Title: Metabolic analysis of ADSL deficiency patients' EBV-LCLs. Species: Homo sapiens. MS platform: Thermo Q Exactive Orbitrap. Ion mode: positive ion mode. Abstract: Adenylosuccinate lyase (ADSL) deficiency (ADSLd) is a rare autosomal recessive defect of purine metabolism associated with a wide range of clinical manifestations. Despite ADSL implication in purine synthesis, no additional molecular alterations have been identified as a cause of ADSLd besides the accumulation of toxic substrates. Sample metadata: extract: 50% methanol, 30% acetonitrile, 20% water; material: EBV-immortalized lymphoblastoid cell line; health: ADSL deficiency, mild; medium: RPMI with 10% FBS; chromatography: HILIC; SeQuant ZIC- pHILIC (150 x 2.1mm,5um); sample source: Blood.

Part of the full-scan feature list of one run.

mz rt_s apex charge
89.107 693 9.0e4 -
115.075 693 8.0e4 -
193.134 695 1.4e5 -
358.050 695 7.4e4 -
347.025 695 7.4e4 -
275.104 696 7.6e5 -
269.111 696 1.0e5 -
242.158 696 9.1e4 -
268.154 696 8.7e4 -
520.333 696 8.7e4 -
364.342 696 8.0e4 -
262.104 696 7.8e4 -
298.097 697 1.5e5 -
425.044 697 1.3e5 -
335.158 697 1.1e5 -
87.044 697 7.5e4 -
212.128 699 1.9e5 -
140.068 699 1.5e5 -
208.108 699 1.4e5 -
350.326 699 1.3e5 -
103.087 699 1.2e5 -
212.077 699 1.1e5 -
302.063 699 1.1e5 -
84.044 699 9.7e4 -
401.248 699 9.1e4 -
220.182 699 8.0e4 -
148.080 699 7.8e4 -
203.053 700 8.2e5 -
244.079 700 5.1e5 -
301.071 700 1.2e5 -
220.118 700 9.0e4 -
198.185 700 8.5e4 -
283.175 700 7.4e4 -
138.055 701 7.9e5 -
652.053 701 5.7e5 1
98.984 701 3.9e5 -
168.066 701 2.3e5 -
212.109 701 1.3e5 -
212.061 701 1.2e5 -
169.058 701 1.2e5 -
250.093 701 1.1e5 -
252.159 701 8.4e4 -
155.107 701 7.4e4 -
422.036 702 6.2e5 -
405.009 702 2.9e5 -
144.066 702 2.7e5 -
157.097 702 2.6e5 -
139.050 702 1.5e5 -
75.100 702 1.5e5 -
117.091 702 7.6e4 -
183.110 704 4.2e5 -
674.035 704 2.8e5 -
276.107 704 8.9e4 -
96.044 704 7.6e4 -
161.128 705 3.0e5 -
212.106 705 2.9e5 -
232.118 705 8.4e4 -
181.122 705 8.3e4 -
226.180 705 7.7e4 -
405.199 706 3.6e5 -
114.066 706 1.7e5 -
270.181 706 1.1e5 -
209.069 706 8.8e4 -
191.093 706 8.1e4 -
696.015 706 7.4e4 -
111.067 707 2.0e5 -
248.170 707 1.4e5 -
109.076 707 7.8e4 -
132.077 709 3.8e5 -
170.129 709 1.2e5 -
274.092 709 1.1e5 -
136.950 709 8.8e4 -
324.059 710 3.1e5 -
615.154 710 1.9e5 -
151.032 710 1.3e5 -
292.102 710 9.8e4 -
154.044 710 8.3e4 -
162.929 711 1.0e5 -
219.134 711 7.8e4 -
239.100 711 7.6e4 -
168.946 712 4.3e5 -
274.910 712 1.9e5 -
137.046 712 1.9e5 -
137.984 712 1.8e5 -
144.928 712 1.7e5 -
89.071 712 1.4e5 -
358.050 712 1.0e5 -
308.886 712 9.7e4 -
186.944 712 9.7e4 -
256.059 712 8.2e4 -
234.918 714 4.5e5 -
349.054 714 3.4e5 -
202.922 714 3.3e5 -
98.984 714 3.2e5 -
203.956 714 1.7e5 -
226.068 714 1.5e5 -
348.990 714 1.2e5 -
318.900 714 1.0e5 -
87.044 714 7.7e4 -
184.133 714 7.4e4 -
309.204 715 2.1e5 -
268.893 715 1.8e5 -
371.036 715 8.3e4 -
239.089 716 1.2e5 -
296.918 716 1.1e5 -
350.987 716 9.6e4 -
129.139 716 8.3e4 -
237.196 716 8.3e4 -
240.170 716 7.6e4 -
122.081 717 6.5e5 -
335.074 717 5.2e5 -
218.125 717 4.0e5 -
186.912 717 1.8e5 -
111.055 717 1.7e5 -
87.092 717 1.5e5 -
226.905 717 1.3e5 -
295.150 717 1.2e5 -
74.060 717 1.1e5 -
357.056 717 1.1e5 -
92.071 717 1.0e5 -
204.922 717 1.0e5 -
221.138 717 8.3e4 -
155.054 717 8.1e4 -
164.930 719 5.1e5 -
261.121 719 3.9e5 -
142.026 719 3.7e5 -
100.112 719 2.4e5 -
232.140 719 1.4e5 -
220.925 719 1.1e5 -
360.047 719 1.0e5 -
295.166 719 8.8e4 -
164.008 719 8.4e4 -
84.044 719 8.0e4 -
187.999 719 7.6e4 -
185.092 720 1.6e5 -
559.158 720 1.3e5 -
212.078 720 1.1e5 -
268.104 720 1.1e5 -
217.950 720 8.8e4 -
214.144 720 7.6e4 -
208.128 721 1.0e5 -
247.129 721 9.6e4 -
148.080 721 7.9e4 -
241.144 721 7.8e4 -
152.071 723 1.6e5 -
147.984 723 1.4e5 -
164.136 723 1.0e5 -
639.124 724 4.0e5 1
293.098 724 1.8e5 -
506.014 724 1.3e5 -
212.061 724 9.8e4 -
212.010 724 8.4e4 -
156.066 724 7.4e4 -
98.984 725 3.9e5 -
324.059 725 3.5e5 -
309.095 725 2.1e5 -
137.065 725 1.7e5 -
206.140 725 9.5e4 -
450.019 726 3.7e5 -
260.011 726 2.1e5 -
236.995 726 8.5e4 -
128.107 726 7.4e4 -
209.154 726 7.4e4 -
223.075 727 7.6e4 -
610.184 729 9.6e4 -
214.107 729 7.2e4 -
180.102 730 1.2e5 -
262.144 730 7.8e4 -
98.984 731 4.8e5 -
176.962 731 2.5e5 -
184.048 731 1.7e5 -
316.961 731 1.6e5 -
353.921 731 1.2e5 -
279.686 731 1.2e5 -
182.081 731 1.0e5 -
179.107 731 9.7e4 -
414.897 731 9.6e4 -
243.026 731 9.1e4 -
256.928 731 8.0e4 -
239.128 731 7.7e4 -
336.894 733 2.6e5 -
358.876 733 2.4e5 -
218.943 733 8.9e4 -
416.860 734 2.5e5 -
433.887 734 1.9e5 -
203.007 734 1.7e5 -
217.988 734 7.4e4 -
447.068 736 2.7e5 -
104.095 736 1.9e5 -
414.884 736 9.7e4 -
251.164 736 7.8e4 -
218.984 738 4.7e5 -
191.066 738 1.2e5 -
190.957 738 9.3e4 -
580.783 738 7.9e4 -
438.842 739 4.7e5 -
460.824 739 3.0e5 -
338.902 739 1.7e5 -
373.911 739 1.6e5 -
430.862 739 1.4e5 -
482.806 739 1.0e5 -
188.958 739 9.4e4 -
235.169 739 7.7e4 -
104.116 740 2.4e5 -
436.879 740 1.5e5 -
275.934 740 9.7e4 -
709.933 741 9.3e4 -
104.110 743 8.3e5 -
104.118 743 3.8e5 -
104.136 743 2.8e5 -
104.095 743 2.1e5 -
252.159 743 8.2e4 -
112.120 743 7.9e4 -
104.102 744 3.9e5 -
196.097 744 8.6e4 -
207.138 744 8.1e4 -
194.102 744 7.3e4 -
104.137 745 2.4e5 -
106.111 745 2.3e5 -
104.089 745 1.1e5 -
534.855 746 8.0e4 -
240.123 746 7.4e4 -
199.180 746 7.4e4 -
123.055 748 7.7e5 -
98.984 748 4.4e5 -
229.118 748 1.4e5 -
216.123 748 1.3e5 -
212.061 748 9.7e4 -
267.159 748 9.7e4 -
132.115 748 9.3e4 -
235.154 748 8.4e4 -
182.085 748 8.3e4 -
168.069 748 7.7e4 -
167.082 749 1.7e5 -
210.113 749 1.0e5 -
212.112 749 8.0e4 -
270.181 749 8.0e4 -
584.089 750 8.7e5 1
422.036 750 5.2e5 -
405.009 750 4.3e5 -
618.199 750 3.7e5 -
589.044 750 2.0e5 -
639.124 750 1.4e5 -
104.101 750 1.3e5 -
212.065 750 1.3e5 -
296.150 750 8.9e4 -
201.160 750 7.6e4 -
196.133 750 7.3e4 -
618.073 751 4.7e5 -
212.127 751 1.7e5 -
183.102 751 1.2e5 -
211.133 751 8.5e4 -
200.092 751 7.6e4 -
705.939 753 2.1e5 -
116.107 753 7.4e4 -
291.130 754 8.5e5 -
617.823 754 4.2e5 -
706.369 754 3.1e5 -
618.574 754 8.5e4 -
214.107 754 8.4e4 -
177.051 755 2.4e5 -
134.045 755 1.7e5 -
110.060 755 1.4e5 -
205.118 755 1.2e5 -
185.117 755 8.0e4 -
143.107 755 7.4e4 -
198.112 756 1.5e5 -
618.449 756 1.4e5 -
288.253 756 1.0e5 -
823.927 756 9.3e4 -
181.097 756 8.4e4 -
214.144 756 8.3e4 -
130.106 756 8.1e4 -
155.118 756 7.9e4 -
98.984 758 3.9e5 -
706.083 758 3.6e5 -
458.861 758 1.9e5 -
142.086 758 1.9e5 -
152.057 758 1.6e5 -
174.076 758 1.3e5 -
244.118 758 1.2e5 -
140.071 758 1.1e5 -
232.118 758 1.0e5 -
264.159 758 9.9e4 -
138.091 758 9.2e4 -
452.844 758 8.6e4 -
87.044 758 7.9e4 -
364.065 759 4.9e5 -
617.948 759 4.8e5 -
618.324 759 2.5e5 -
706.511 759 1.7e5 -
478.835 759 1.5e5 -
380.858 760 2.2e5 -
500.817 760 1.4e5 -
823.426 760 9.6e4 -
182.118 760 8.6e4 -
126.091 760 8.3e4 -
98.984 763 5.3e5 -
260.197 763 3.5e5 -
170.081 763 2.1e5 -
228.123 763 1.5e5 -
256.175 763 1.2e5 -
162.076 763 1.1e5 -
600.801 763 8.1e4 -
262.907 764 8.3e5 -
132.066 764 6.2e5 -
160.097 764 5.9e5 -
120.102 764 5.1e5 -
146.081 764 4.8e5 -
148.060 764 4.6e5 -
132.102 764 4.6e5 -
240.925 764 4.6e5 -
152.047 764 4.1e5 -
162.112 764 4.0e5 -
344.228 764 3.8e5 -
240.142 764 3.4e5 -
212.106 764 3.4e5 -
128.071 764 3.4e5 -
183.975 764 3.3e5 -
127.050 764 3.1e5 -
143.118 764 3.0e5 -
188.092 764 3.0e5 -
158.081 764 2.9e5 -
393.286 764 2.6e5 -
204.123 764 2.6e5 -
256.166 764 2.5e5 -
432.280 764 2.5e5 -
360.884 764 2.5e5 -
172.097 764 2.5e5 -
300.202 764 2.5e5 -
212.128 764 2.3e5 -
187.108 764 2.2e5 -
374.107 764 2.1e5 -
270.148 764 2.1e5 -
250.988 764 2.1e5 -
257.149 764 2.0e5 -
139.050 764 2.0e5 -
176.092 764 1.9e5 -
141.066 764 1.9e5 -
117.066 764 1.9e5 -
114.055 764 1.7e5 -
133.061 764 1.6e5 -
156.102 764 1.6e5 -
131.082 764 1.6e5 -
120.066 764 1.6e5 -
199.108 764 1.6e5 -
206.102 764 1.6e5 -
236.149 764 1.5e5 -
218.102 764 1.5e5 -
155.082 764 1.4e5 -
273.167 764 1.4e5 -
84.044 764 1.4e5 -
213.123 764 1.4e5 -
100.039 764 1.3e5 -
212.081 764 1.3e5 -
251.175 764 1.3e5 -
112.039 764 1.3e5 -
140.082 764 1.2e5 -
217.118 764 1.2e5 -
271.166 764 1.2e5 -
172.133 764 1.2e5 -
112.076 764 1.2e5 -
220.118 764 1.2e5 -
161.092 764 1.2e5 -
159.076 764 1.1e5 -
177.087 764 1.1e5 -
212.065 764 1.1e5 -
154.044 764 1.0e5 -
520.333 764 1.0e5 -
153.066 764 9.7e4 -
117.102 764 9.4e4 -
211.108 764 9.1e4 -
85.051 764 9.0e4 -
199.180 764 9.0e4 -
254.139 764 9.0e4 -
372.187 764 8.8e4 -
556.838 764 8.7e4 -
354.285 764 8.7e4 -
158.173 764 8.6e4 -
187.144 764 8.4e4 -
194.102 764 8.2e4 -
174.087 764 7.7e4 -
222.097 764 7.5e4 -
283.154 764 7.4e4 -
169.134 764 7.2e4 -
208.097 764 7.2e4 -
706.226 765 4.1e5 -
139.098 765 1.5e5 -
823.762 765 1.2e5 -
706.655 765 9.9e4 -
168.102 765 8.3e4 -
239.128 765 8.1e4 -
375.115 767 5.3e5 1
617.698 767 2.0e5 -
823.595 767 1.3e5 -
261.037 767 9.3e4 -
484.277 768 1.3e5 -
258.663 768 1.1e5 -
278.064 768 8.8e4 -
283.019 768 8.7e4 -
